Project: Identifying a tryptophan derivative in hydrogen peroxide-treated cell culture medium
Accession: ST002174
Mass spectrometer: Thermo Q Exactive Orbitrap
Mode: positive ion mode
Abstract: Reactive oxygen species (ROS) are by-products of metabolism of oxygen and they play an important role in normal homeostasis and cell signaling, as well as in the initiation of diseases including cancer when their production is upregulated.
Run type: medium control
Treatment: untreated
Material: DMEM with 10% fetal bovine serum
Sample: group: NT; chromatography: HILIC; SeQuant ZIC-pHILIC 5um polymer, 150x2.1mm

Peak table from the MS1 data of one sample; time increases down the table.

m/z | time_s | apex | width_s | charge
165.0848 | 275 | 5.6e4 | 19 | -
130.1591 | 275 | 5.3e4 | 18 | -
208.1537 | 275 | 5.0e4 | 35 | -
230.1492 | 275 | 4.5e4 | 24 | -
208.1172 | 275 | 4.5e4 | 26 | -
78.0338 | 275 | 3.7e4 | 9 | -
256.0580 | 275 | 3.6e4 | 60 | -
116.1071 | 275 | 3.6e4 | 6 | -
133.8423 | 275 | 3.6e4 | 21 | -
117.0660 | 275 | 3.5e4 | 11 | -
78.9834 | 275 | 3.4e4 | 10 | -
620.2897 | 275 | 3.4e4 | 35 | -
96.0448 | 276 | 2.7e5 | 24 | -
79.0417 | 276 | 1.5e5 | 7 | -
80.0251 | 276 | 1.4e5 | 15 | -
279.2521 | 276 | 4.9e4 | 14 | -
226.1924 | 276 | 3.8e4 | 20 | -
227.1747 | 276 | 3.7e4 | 11 | -
73.0766 | 278 | 3.2e5 | 9 | -
237.1336 | 278 | 1.6e5 | 26 | 1
127.0865 | 278 | 7.1e4 | 11 | -
190.1430 | 278 | 6.9e4 | 22 | -
364.2678 | 278 | 4.6e4 | 20 | -
353.4329 | 278 | 3.8e4 | 10 | -
301.2548 | 279 | 1.4e5 | 34 | 1
419.3141 | 279 | 7.0e4 | 33 | -
534.2528 | 279 | 6.9e4 | 34 | -
280.2737 | 279 | 6.4e4 | 37 | -
628.3228 | 279 | 4.5e4 | 20 | -
202.1179 | 279 | 4.3e4 | 23 | -
466.2269 | 279 | 4.3e4 | 42 | -
211.1799 | 279 | 4.0e4 | 41 | -
213.0940 | 279 | 3.6e4 | 21 | -
167.0538 | 280 | 3.2e5 | 6 | -
314.1796 | 280 | 7.4e4 | 22 | -
75.1004 | 280 | 6.8e4 | 98 | -
662.4985 | 280 | 4.5e4 | 54 | -
303.5231 | 280 | 4.5e4 | 20 | -
782.5650 | 280 | 3.9e4 | 12 | -
320.2420 | 280 | 3.6e4 | 30 | -
